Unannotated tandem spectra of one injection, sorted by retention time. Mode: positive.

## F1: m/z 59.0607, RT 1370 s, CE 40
strong | 59.0608
medium | 59.0495

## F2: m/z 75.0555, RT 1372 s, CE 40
strong | 58.0291; 75.0555

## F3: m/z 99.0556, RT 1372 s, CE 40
strong | 99.0557
medium | 64.8914

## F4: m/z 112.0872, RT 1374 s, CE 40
strong | 65.9838; 69.0357; 70.8872; 75.0234; 95.0609; 112.0871

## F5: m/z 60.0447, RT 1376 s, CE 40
strong | 60.0448; 60.0559; 60.0811

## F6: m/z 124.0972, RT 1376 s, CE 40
strong | 83.0606

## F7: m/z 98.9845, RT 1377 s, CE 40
strong | 98.9845
weak | 92.8826; 93.9541

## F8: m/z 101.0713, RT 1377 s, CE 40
strong | 55.0546; 59.0606; 81.9210

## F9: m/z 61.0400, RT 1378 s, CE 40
strong | 61.0400
weak | 52.0693; 52.9151

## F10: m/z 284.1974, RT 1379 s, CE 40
strong | 56.9036; 97.1112; 278.9474

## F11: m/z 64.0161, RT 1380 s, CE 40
strong | 50.1152; 51.5998; 55.6037; 57.5808; 60.1354; 60.2626; 60.6327; 60.6738; 62.3423; 62.4588

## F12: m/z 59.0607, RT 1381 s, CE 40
strong | 59.0607
weak | 53.2766

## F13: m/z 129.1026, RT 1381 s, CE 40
strong | 110.9300; 129.1026

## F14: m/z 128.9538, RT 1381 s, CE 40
strong | 119.7589; 128.9540

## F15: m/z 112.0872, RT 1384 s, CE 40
strong | 50.8969; 69.9714; 72.0779; 95.0604; 100.9990; 112.0870

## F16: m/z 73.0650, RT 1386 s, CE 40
strong | 73.0650
medium | 55.0547

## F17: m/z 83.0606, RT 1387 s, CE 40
strong | 83.0606
medium | 55.0546

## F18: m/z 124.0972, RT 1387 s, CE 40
strong | 83.0606

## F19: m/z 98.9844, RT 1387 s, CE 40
strong | 98.9844
weak | 70.0293

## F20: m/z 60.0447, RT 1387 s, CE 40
strong | 60.0447
weak | 55.5067

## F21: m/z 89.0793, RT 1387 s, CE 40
strong | 71.0688; 72.0444; 72.0810; 89.0790
medium | 61.0524

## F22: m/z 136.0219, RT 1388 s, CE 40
strong | 136.0219
medium | 109.0112

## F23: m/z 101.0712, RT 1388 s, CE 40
strong | 57.9099; 59.0608; 101.0720

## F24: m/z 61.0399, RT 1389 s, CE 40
strong | 61.0399

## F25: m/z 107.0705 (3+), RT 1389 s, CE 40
strong | 69.6836; 79.0543; 87.3783; 91.0543; 95.0489; 105.0699; 159.1050; 199.9444; 218.8387; 232.2122

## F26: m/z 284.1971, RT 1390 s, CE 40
strong | 57.0702; 89.0597; 156.9391; 231.9838; 278.9464

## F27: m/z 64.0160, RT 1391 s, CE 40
strong | 53.2395; 54.2077; 55.2355

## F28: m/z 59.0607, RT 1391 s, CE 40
strong | 59.0607
weak | 50.0050

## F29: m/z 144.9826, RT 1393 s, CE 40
strong | 62.0921; 72.4528; 121.9664

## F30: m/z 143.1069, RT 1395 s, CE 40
strong | 56.4075; 59.1165; 75.6267; 106.5524; 115.0863; 137.5291

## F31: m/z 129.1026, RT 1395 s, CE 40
strong | 57.0701; 129.1025

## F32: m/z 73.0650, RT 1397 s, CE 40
strong | 73.0650
weak | 55.0545

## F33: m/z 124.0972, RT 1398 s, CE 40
strong | 107.0598

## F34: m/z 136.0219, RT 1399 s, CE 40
strong | 136.0219
medium | 109.0108

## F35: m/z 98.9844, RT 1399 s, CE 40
strong | 98.9844
weak | 81.0445; 82.0291

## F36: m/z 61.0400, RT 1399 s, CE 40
strong | 61.0400
weak | 51.5501

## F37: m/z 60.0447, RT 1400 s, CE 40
strong | 60.0447; 60.0559; 60.0811

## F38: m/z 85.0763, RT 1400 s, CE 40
strong | 68.0246; 85.0764

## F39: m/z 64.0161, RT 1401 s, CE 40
strong | 56.2250; 61.2974

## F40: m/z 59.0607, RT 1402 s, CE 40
strong | 59.0607
weak | 57.4205

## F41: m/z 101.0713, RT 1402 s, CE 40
strong | 55.0546; 59.0608

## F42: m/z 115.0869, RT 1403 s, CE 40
strong | 72.0810; 98.0602; 115.0868
medium | 55.0547; 69.0700; 80.0576

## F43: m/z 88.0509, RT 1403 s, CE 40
strong | 70.0653
weak | 53.0391; 58.0659; 60.0448; 71.0495

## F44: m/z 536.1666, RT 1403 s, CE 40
strong | 73.0470; 91.0576; 149.0451; 167.0560; 299.0624; 344.9780
medium | 239.0959; 283.0323; 361.7236; 415.0369

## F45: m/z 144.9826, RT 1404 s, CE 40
strong | 104.2932; 121.9667

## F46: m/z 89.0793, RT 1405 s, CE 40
strong | 71.0685; 72.0445; 89.0792
medium | 72.0807

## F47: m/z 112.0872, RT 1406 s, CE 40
strong | 95.0605; 112.0869

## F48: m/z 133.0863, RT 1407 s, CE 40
strong | 105.0702; 106.0653; 109.0691

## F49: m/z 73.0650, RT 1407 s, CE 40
strong | 73.0650
medium | 55.0546

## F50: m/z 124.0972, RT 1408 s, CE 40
strong | 57.0134; 78.0336; 83.0606

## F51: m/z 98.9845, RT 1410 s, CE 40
strong | 98.9845
weak | 82.0290

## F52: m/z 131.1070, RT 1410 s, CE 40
strong | 73.0651; 91.0548

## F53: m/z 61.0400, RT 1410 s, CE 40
strong | 61.0400

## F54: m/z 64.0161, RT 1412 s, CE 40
strong | 50.6040; 50.7636; 51.3773; 52.0472; 53.5045; 54.6133; 55.8475; 57.1828; 57.6567; 60.4910

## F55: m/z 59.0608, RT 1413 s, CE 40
strong | 59.0608
weak | 50.9201; 51.2883

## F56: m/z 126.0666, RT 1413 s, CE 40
strong | 63.0028; 126.0666

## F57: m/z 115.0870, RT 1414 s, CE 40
strong | 55.0545; 72.0811; 98.0603; 115.0868
medium | 69.0702; 75.0536; 79.0948; 80.0574; 94.9821

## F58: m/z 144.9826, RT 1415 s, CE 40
strong | 57.0591; 62.0087; 62.9294; 121.9663

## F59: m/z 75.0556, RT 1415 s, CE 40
strong | 58.0291; 75.0555
medium | 53.3456; 60.6162

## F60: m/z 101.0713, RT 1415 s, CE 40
strong | 55.0545; 59.0608; 80.0848

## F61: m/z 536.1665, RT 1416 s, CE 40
strong | 73.0472; 149.0455; 167.0559; 299.0619
medium | 91.0575; 225.0435; 281.0527; 283.0285; 304.2335; 344.9788

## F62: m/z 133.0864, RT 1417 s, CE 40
strong | 105.0701; 126.4068

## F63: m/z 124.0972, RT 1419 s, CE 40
strong | 74.0817; 74.9622; 83.0608

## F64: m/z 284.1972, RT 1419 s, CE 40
strong | 57.0705; 89.0600; 112.0766; 145.1157; 207.1768; 278.9433

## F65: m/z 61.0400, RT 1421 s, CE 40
strong | 61.0400
weak | 55.9477; 58.9322

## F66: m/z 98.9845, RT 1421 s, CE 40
strong | 98.9845
weak | 54.0301; 55.0788; 65.0427; 92.1025

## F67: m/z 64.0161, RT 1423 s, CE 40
strong | 55.6246

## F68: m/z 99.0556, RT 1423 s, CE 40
strong | 99.0556
medium | 53.9785

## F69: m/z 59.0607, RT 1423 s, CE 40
strong | 59.0607
medium | 59.0496
weak | 57.5762

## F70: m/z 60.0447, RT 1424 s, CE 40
strong | 60.0448
medium | 52.2596
weak | 51.7730

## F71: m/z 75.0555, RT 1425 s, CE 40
strong | 58.0291; 75.0555
medium | 54.5993; 59.7514; 70.8391

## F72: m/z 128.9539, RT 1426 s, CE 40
strong | 83.0607; 128.9535

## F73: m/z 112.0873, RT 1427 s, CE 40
strong | 95.0604; 96.0449; 112.0866

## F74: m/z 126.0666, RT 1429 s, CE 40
strong | 126.0551; 126.0663
medium | 126.0757; 126.0916

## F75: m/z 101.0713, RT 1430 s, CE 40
strong | 52.9722; 55.0548; 59.0608; 80.0581; 83.0502; 101.0716

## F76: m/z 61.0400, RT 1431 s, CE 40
strong | 61.0400

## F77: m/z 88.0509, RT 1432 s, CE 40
strong | 70.0654
weak | 57.8881; 60.0445; 71.0491; 88.0505

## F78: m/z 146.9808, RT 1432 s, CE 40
strong | 56.0445; 59.9638; 91.0544; 120.0464; 123.9651; 129.0704; 130.0289; 130.0395

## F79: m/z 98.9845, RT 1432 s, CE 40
strong | 98.9845
weak | 58.0878

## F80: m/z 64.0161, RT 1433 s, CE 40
strong | 50.3157

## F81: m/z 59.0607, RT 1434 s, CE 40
strong | 59.0607
medium | 59.0495

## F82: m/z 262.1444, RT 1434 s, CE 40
strong | 91.0545; 262.1462
medium | 111.9233; 131.0860; 145.1010; 187.1124; 188.1423; 216.1388; 244.1342

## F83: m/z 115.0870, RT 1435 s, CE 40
strong | 72.0810; 98.0604; 115.0868
medium | 55.0547; 69.0702; 92.0380

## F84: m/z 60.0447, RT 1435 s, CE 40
strong | 60.0448
medium | 50.9994; 54.1311
weak | 54.0090

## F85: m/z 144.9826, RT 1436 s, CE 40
strong | 56.4135; 58.2221; 88.4769; 121.9665; 128.2549

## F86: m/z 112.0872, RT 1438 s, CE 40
strong | 70.0654; 95.0608; 112.0872

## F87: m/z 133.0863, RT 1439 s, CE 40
strong | 54.0281; 55.9429; 105.0703

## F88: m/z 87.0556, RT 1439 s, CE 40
strong | 70.0652; 87.0555

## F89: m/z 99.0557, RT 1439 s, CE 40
strong | 99.0555
medium | 81.0449

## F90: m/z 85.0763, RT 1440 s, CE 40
strong | 68.0246; 85.0762

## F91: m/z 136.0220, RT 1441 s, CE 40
strong | 136.0219
medium | 109.0108

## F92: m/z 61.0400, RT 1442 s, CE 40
strong | 61.0400
weak | 50.9735; 54.7494

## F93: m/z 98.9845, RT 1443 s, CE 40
strong | 98.9844
weak | 86.9380

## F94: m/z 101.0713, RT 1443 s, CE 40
strong | 50.8790; 51.8141; 59.0609; 75.6178; 101.0715

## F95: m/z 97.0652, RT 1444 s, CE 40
strong | 62.9492; 97.0650

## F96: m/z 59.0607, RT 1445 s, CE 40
strong | 59.0607
weak | 54.9008

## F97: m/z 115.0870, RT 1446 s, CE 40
strong | 55.0547; 72.0811; 98.0604; 115.0870
medium | 69.0702; 70.0650; 90.0005

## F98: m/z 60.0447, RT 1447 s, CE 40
strong | 60.0447; 60.0559
medium | 60.0810

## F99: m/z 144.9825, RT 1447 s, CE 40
strong | 51.2118; 52.4732; 57.7339; 61.0983; 72.3739; 105.6272; 121.9664

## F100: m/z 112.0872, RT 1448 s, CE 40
strong | 70.0655; 80.8948; 95.0605; 112.0870

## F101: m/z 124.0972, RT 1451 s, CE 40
strong | 62.9677

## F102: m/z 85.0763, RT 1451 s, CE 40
strong | 68.0247; 78.0307; 82.1067; 85.0762

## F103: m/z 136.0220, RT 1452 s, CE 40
strong | 136.0219
medium | 109.0109

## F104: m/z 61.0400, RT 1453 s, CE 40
strong | 61.0400

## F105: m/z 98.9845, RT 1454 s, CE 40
strong | 98.9844
weak | 67.0505; 70.0929; 77.9053; 90.9310

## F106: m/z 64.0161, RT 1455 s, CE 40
strong | 59.5574

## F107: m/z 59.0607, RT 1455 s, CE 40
strong | 59.0607
weak | 50.2502

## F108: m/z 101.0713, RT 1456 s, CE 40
strong | 59.0606; 69.6361; 77.4025; 93.4523; 101.0716

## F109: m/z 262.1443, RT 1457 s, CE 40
strong | 91.0543; 262.1462
medium | 117.0709; 131.0858; 145.1018; 184.0977; 187.1127; 188.1438; 216.1384; 244.1338

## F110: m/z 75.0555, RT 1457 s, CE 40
strong | 58.0291; 75.0555
medium | 60.1718; 62.7182

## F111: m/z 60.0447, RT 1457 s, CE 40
strong | 60.0447; 60.0559; 60.0812

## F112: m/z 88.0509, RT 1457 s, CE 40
strong | 70.0653
medium | 60.0447
weak | 53.9326

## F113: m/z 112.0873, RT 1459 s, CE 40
strong | 95.0605; 112.0868

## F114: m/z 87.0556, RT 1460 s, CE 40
strong | 70.0651; 75.1049; 87.0553

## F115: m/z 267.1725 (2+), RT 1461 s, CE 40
strong | 98.9844
medium | 155.0471
weak | 57.0702; 77.1018; 83.0497; 109.1013; 112.0759; 211.1109; 267.1716; 323.0887

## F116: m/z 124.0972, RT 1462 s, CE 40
strong | 71.9781; 72.8960; 79.0541; 83.0606; 107.0605

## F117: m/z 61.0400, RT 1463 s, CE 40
strong | 61.0400

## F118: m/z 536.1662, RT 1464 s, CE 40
strong | 73.0469; 91.0575; 149.0451; 167.0553; 299.0638; 415.0405
medium | 267.0002; 281.0523; 344.9766; 527.1068

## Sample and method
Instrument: Thermo Q Exactive HF-X Orbitrap
This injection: run type: pooled QC; method: positive ion data-dependent MS/MS; material: Blood (serum); chromatography: HILIC; SeQuant ZIC- pHILIC (150 x 2.1mm,5um)
Study: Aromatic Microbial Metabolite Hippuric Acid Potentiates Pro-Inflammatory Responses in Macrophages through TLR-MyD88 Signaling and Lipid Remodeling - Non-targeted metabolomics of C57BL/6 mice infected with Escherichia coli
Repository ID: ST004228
